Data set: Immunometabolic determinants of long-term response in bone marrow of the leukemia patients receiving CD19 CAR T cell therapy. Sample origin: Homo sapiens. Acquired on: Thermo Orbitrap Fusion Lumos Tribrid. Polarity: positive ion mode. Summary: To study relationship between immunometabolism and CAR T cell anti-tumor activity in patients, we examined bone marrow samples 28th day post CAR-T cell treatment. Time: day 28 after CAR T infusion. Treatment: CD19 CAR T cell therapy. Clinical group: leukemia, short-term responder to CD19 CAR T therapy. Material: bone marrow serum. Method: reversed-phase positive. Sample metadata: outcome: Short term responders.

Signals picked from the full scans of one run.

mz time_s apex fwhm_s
169.0859 400 1.4e6 9
218.2116 401 8.2e5 3
597.7675 401 9.6e5 2
240.1807 402 6.3e6 3
245.1361 402 2.3e6 3
520.3325 403 2.7e6 2
504.2651 403 2.0e6 3
1050.4725 403 1.5e6 2
223.1542 403 1.4e6 3
580.2611 403 1.4e6 2
565.2251 404 1.7e6 3
285.0058 404 1.5e6 2
283.0077 404 1.3e6 3
1129.4410 404 8.6e5 3
302.1390 405 2.5e6 2
125.9862 405 1.4e6 17
542.2172 405 9.8e5 2
655.2808 406 1.8e6 3
864.4087 406 1.4e6 2
128.9507 406 1.3e6 6
743.0464 406 1.2e6 2
211.1441 407 1.4e6 3
766.7005 407 9.4e5 2
766.7771 407 8.4e5 2
564.3589 407 2.5e6 2
779.3360 407 1.2e6 3
430.2436 407 1.2e6 3
372.2591 407 1.1e6 4
126.1364 407 9.2e5 5
779.5188 408 2.4e6 3
952.5212 408 2.3e6 3
779.6101 408 2.3e6 3
857.3698 408 2.2e6 3
779.7012 408 2.0e6 3
857.5701 408 1.9e6 3
857.4695 408 1.8e6 3
952.4091 408 1.7e6 2
857.2693 408 1.7e6 3
714.6433 408 1.6e6 3
1071.4596 408 1.5e6 3
779.7917 408 1.5e6 3
952.8553 408 1.4e6 3
1071.5852 408 1.4e6 3
1071.7114 408 1.3e6 2
714.5594 408 1.3e6 3
1071.8353 408 1.3e6 2
952.2981 408 1.2e6 2
779.8828 408 1.0e6 3
857.1687 408 1.0e6 3
659.8254 408 1.0e6 3
659.9020 408 9.5e5 3
971.3735 408 1.9e6 2
779.4278 408 1.6e6 3
304.2121 408 1.2e6 3
486.1910 408 1.1e6 2
714.4758 408 8.5e5 3
394.1972 410 8.3e5 2
742.3041 410 1.8e6 2
128.9507 410 1.2e6 3
284.2069 412 2.0e6 2
608.3853 412 1.3e6 3
600.2665 412 8.2e5 2
416.2857 413 9.6e5 4
761.3825 414 3.4e6 3
128.9507 414 1.3e6 10
381.1949 414 8.9e5 2
453.3436 414 1.9e6 2
857.3302 414 1.1e6 2
542.2172 415 1.4e6 3
126.1364 415 9.5e5 5
1030.1259 415 8.6e5 3
1030.0010 415 8.3e5 3
424.2346 417 1.5e6 2
123.0804 417 9.8e5 49
347.2040 418 9.1e5 6
342.2486 418 8.6e5 6
139.0754 418 1.2e6 3
145.0352 418 1.0e6 126
601.2657 419 1.6e6 2
237.1485 419 1.2e6 3
305.1610 419 8.8e5 2
125.9862 420 1.3e6 22
301.1185 421 1.4e6 2
319.1290 421 1.2e6 2
162.9982 422 3.4e6 21
1325.5252 422 2.0e6 3
682.2408 422 1.2e6 3
154.9902 422 8.5e5 101
689.7237 422 8.1e5 3
239.0915 423 3.2e6 3
386.2748 423 1.3e6 6
178.2871 423 9.7e5 3
169.9773 423 1.2e6 123
409.1794 423 1.0e6 2
128.9507 424 1.2e6 5
206.0812 426 9.8e5 3
705.2432 426 4.0e6 2
729.7495 426 2.5e6 3
799.1024 426 1.8e6 2
798.9355 426 1.6e6 2
958.9215 426 1.4e6 2
958.7212 426 1.2e6 2
959.1212 426 1.2e6 2
1413.5893 426 1.2e6 3
720.7697 426 1.1e6 3
251.1854 426 1.1e6 5
654.2627 426 9.2e5 3
472.1527 426 8.9e5 3
958.5212 426 8.8e5 3
709.7756 427 6.2e6 3
717.7596 427 6.1e6 3
725.2423 427 3.9e6 3
273.1674 427 2.1e6 6
720.7433 427 1.2e6 3
707.2991 427 1.1e6 3
1418.5441 427 9.2e5 3
430.3011 427 1.5e6 5
645.5642 429 5.4e6 2
645.3134 429 3.6e6 2
860.0813 429 2.4e6 2
301.1186 429 1.5e6 5
286.2015 430 6.3e6 3
218.2116 430 1.2e6 2
126.1364 430 1.1e6 51
302.1026 431 1.0e6 4
474.3272 432 1.2e6 6
861.9095 432 1.0e6 2
638.7252 434 2.8e6 3
650.7152 434 1.9e6 3
646.2079 434 1.6e6 3
1260.4755 434 9.9e5 3
1255.5207 434 9.3e5 2
144.1747 435 1.3e6 2
234.2066 435 1.0e6 2
518.3534 436 1.1e6 5
274.1650 436 8.5e5 6
591.3180 437 8.6e5 2
992.3575 438 8.9e5 2
301.1185 439 1.2e6 3
302.1026 439 1.2e6 2
808.0483 439 2.1e6 2
868.5646 439 8.7e5 2
496.2081 440 1.6e6 6
400.2906 441 1.1e6 6
310.2017 442 9.0e5 3
163.1328 443 6.0e6 3
185.1149 443 3.4e6 4
107.0702 443 1.1e6 3
444.3171 443 1.1e6 6
835.8114 447 6.1e6 2
934.4360 447 4.3e6 4
835.7595 447 4.3e6 2
836.2325 447 4.2e6 2
1134.1675 447 4.0e6 3
1134.2397 447 3.5e6 3
882.0773 447 3.4e6 2
836.2857 447 2.8e6 5
1058.3552 447 2.7e6 2
882.6903 447 2.4e6 3
1221.3350 447 1.9e6 5
1221.5685 447 1.5e6 5
488.3432 447 1.5e6 6
882.2450 448 6.6e6 2
756.4968 448 6.4e6 2
1058.5577 448 6.4e6 3
756.4491 448 6.4e6 2
992.3990 448 6.3e6 2
992.5248 448 6.2e6 3
992.3362 448 6.0e6 2
794.3207 448 5.9e6 2
722.0655 448 5.6e6 2
1058.6253 448 4.9e6 4
836.1807 448 4.7e6 3
934.0229 448 4.7e6 3
836.1273 448 4.7e6 4
992.7118 448 4.7e6 3
794.0717 448 4.4e6 3
794.4217 448 4.3e6 3
756.4023 448 4.2e6 3
1058.8917 448 4.1e6 4
882.6337 448 4.1e6 4
1134.0244 448 3.9e6 2
1058.4214 448 3.8e6 3
756.5926 448 3.8e6 3
1134.3124 448 3.7e6 3
933.9633 448 3.5e6 3
992.2732 448 3.4e6 3
1058.8251 448 3.3e6 3
756.3531 448 3.1e6 5
722.1111 448 3.1e6 3
934.4950 448 3.0e6 4
756.3038 448 2.5e6 2
1221.4894 448 2.4e6 2
934.6133 448 2.2e6 3
756.6869 448 2.1e6 4
1133.9551 448 2.1e6 3
882.1330 448 1.9e6 4
1221.2579 448 1.9e6 2
882.7455 448 1.6e6 3
793.9736 448 1.6e6 2
721.9744 448 1.5e6 2
722.2018 448 1.5e6 6
1221.4116 448 1.3e6 5
934.2590 449 6.1e6 3
794.4713 449 4.6e6 3
1058.4906 449 4.3e6 3
794.3722 449 3.9e6 5
1134.3853 449 2.1e6 4
1221.1040 449 1.6e6 2
936.7308 449 9.8e5 5
310.2017 450 6.0e6 3
139.9878 450 1.0e6 53
439.1884 450 3.4e6 2
532.3693 450 1.4e6 4
849.8284 450 1.3e6 2
664.4605 451 2.3e6 4
919.7817 451 5.8e6 3
919.9247 451 5.8e6 3
805.0600 451 4.8e6 3
805.1853 451 4.6e6 3
804.8094 451 4.5e6 3
829.3222 451 4.3e6 3
1105.7602 451 3.6e6 3
603.6908 451 2.8e6 4
603.7822 451 2.7e6 5
919.4946 451 2.7e6 4
804.6836 451 2.6e6 3
1105.5939 451 2.4e6 3
1072.9091 451 1.8e6 3
920.2116 451 1.7e6 5
715.8320 451 1.6e6 3
920.3532 451 1.5e6 3
850.0789 451 1.5e6 6
948.6536 452 5.4e6 3
830.3239 452 5.2e6 3
663.7591 452 4.8e6 4
920.0676 452 4.2e6 3
919.6380 452 3.9e6 5
737.2863 452 3.8e6 3
715.7210 452 2.9e6 4
738.2891 452 2.9e6 3
947.6514 452 2.1e6 4
943.1547 453 5.3e6 2
1253.1853 453 5.0e6 3
1096.2858 453 4.4e6 3
1253.0402 453 4.3e6 3
1252.8972 453 4.2e6 2
1169.5611 453 3.9e6 2
1253.3266 453 3.7e6 2
1346.2125 453 3.6e6 3
974.7012 453 3.6e6 4
1199.0724 453 3.0e6 3
1198.8230 453 2.8e6 3
1096.9134 453 2.6e6 3
331.2057 453 2.3e6 2
1185.3048 453 2.1e6 3
1336.3525 453 2.0e6 2
942.7525 453 1.9e6 2
1336.6396 453 1.9e6 3
1065.7309 453 1.8e6 2
1170.3146 453 1.7e6 3
974.4782 453 1.6e6 3
1235.4586 453 1.2e6 5
1183.4341 453 1.2e6 2
576.3957 453 1.2e6 5
834.9508 453 1.1e6 2
1096.6623 453 6.3e6 3
943.0546 453 6.3e6 2
1047.2806 453 6.2e6 2
1169.6851 453 4.3e6 2
943.2549 453 3.9e6 3
1039.7219 453 3.8e6 2
942.9539 453 3.7e6 3
974.5904 453 3.7e6 2
1169.8117 453 3.2e6 3
1252.7553 453 3.0e6 2
1096.1612 453 2.9e6 3
1183.6868 453 2.5e6 3
1052.2820 453 2.3e6 2
1039.9459 453 2.3e6 3
1183.8130 453 2.3e6 4
975.0353 453 2.2e6 3
1183.5640 453 2.2e6 3
1169.4334 453 1.9e6 4
130.9515 453 1.7e6 2
130.9656 453 1.6e6 4
1184.0622 453 1.5e6 3
1197.0704 453 1.4e6 3
1172.9335 453 1.3e6 3
1079.7361 454 5.6e6 3
1387.9437 454 5.4e6 2
942.8548 454 3.8e6 3
1079.6242 454 3.3e6 2
1206.0728 454 3.0e6 3
971.9639 454 2.7e6 2
1039.8336 454 2.5e6 2
1387.7989 454 2.0e6 2
883.9687 454 1.4e6 3
1052.6179 454 1.4e6 2
1388.8027 454 6.1e6 3
1205.9466 454 4.2e6 3
1080.6266 454 3.8e6 2
1205.8213 454 3.2e6 3
972.0631 454 3.2e6 4
972.2642 454 2.9e6 2
972.1640 454 2.9e6 2
1206.1985 454 2.6e6 3
972.3644 454 2.1e6 2
1198.6953 454 1.8e6 2
1206.5748 454 1.4e6 2
1220.1999 455 2.3e6 3
992.3982 455 8.7e5 5
620.4218 455 1.2e6 5
1200.4243 455 1.0e6 3
137.9873 457 8.7e5 16
186.9563 457 1.7e6 361
664.4493 458 8.1e5 5
414.3064 458 9.3e5 5
123.0804 459 9.6e5 21
458.3328 460 1.3e6 6
139.9878 460 1.2e6 16
1106.0097 462 1.0e6 4
967.7614 462 1.3e6 2
967.8850 463 1.0e6 2
502.3590 463 1.7e6 6
1087.7203 463 9.4e5 2
546.3852 464 1.6e6 7
1297.3540 465 9.6e5 2
1297.6403 466 1.3e6 3
1486.4031 466 5.2e6 3
590.4112 466 1.8e6 5
1486.2366 467 3.6e6 3
1273.7758 467 2.8e6 3
1280.3473 467 1.9e6 2
141.5941 467 1.5e6 2
141.6100 467 1.5e6 2
1280.4883 467 1.4e6 3
1114.6783 467 1.4e6 3
1121.9195 467 1.1e6 2
1119.9252 467 1.1e6 3
1135.8155 467 1.1e6 3
1277.4882 467 1.1e6 3
1271.9148 467 9.1e5 3
1272.0601 467 1.5e6 3
318.1913 468 1.3e6 7
271.1725 468 1.3e6 24
269.1568 468 1.3e6 22
311.1652 468 1.0e6 20
1172.7297 469 6.4e6 3
1173.0152 469 5.2e6 2
1173.1585 469 3.8e6 2
1026.3911 469 3.0e6 3
1172.5860 469 2.6e6 3
1173.4457 469 2.6e6 3
1368.5193 469 2.5e6 4
1026.2642 469 2.4e6 2
634.4375 469 1.7e6 3
111.0202 469 1.4e6 24
523.3590 469 1.3e6 12
1173.3031 469 3.9e6 2
1368.3669 469 1.8e6 2
1111.3124 469 1.4e6 3
246.2428 470 4.7e6 2
1262.2158 470 3.5e6 4
1261.9301 470 3.4e6 2
1104.0636 470 5.7e6 7
981.9481 470 5.6e6 3
1103.9376 470 4.8e6 6
1262.0736 470 3.9e6 2
1261.6444 471 2.9e6 5
1108.9365 471 6.0e6 5
1267.3524 471 5.3e6 4
883.6549 471 3.8e6 3
1261.7856 471 3.7e6 5
1093.5587 472 4.2e6 6
1104.8135 472 4.1e6 5
1249.0650 472 2.8e6 6
1093.8065 473 6.0e6 4
1109.8117 473 5.3e6 4
998.0589 473 4.7e6 4
1268.0689 473 4.3e6 4
985.8339 473 4.0e6 3
997.8382 473 6.6e6 3
1106.3096 473 6.0e6 3
1101.5593 473 5.7e6 4
1093.6836 473 5.5e6 4
1282.7865 473 5.4e6 3
1092.9333 473 5.1e6 4
1096.4296 473 5.0e6 3
1080.6783 473 5.0e6 5
1267.4954 473 4.9e6 5
1282.3626 473 4.4e6 3
983.7211 473 4.3e6 3
1106.1849 473 3.7e6 4
1106.9341 473 3.6e6 4
1107.6860 474 6.5e6 4
1122.3172 474 5.9e6 3
122.4649 474 5.3e6 2
954.4879 474 5.3e6 3
983.6094 474 4.5e6 3
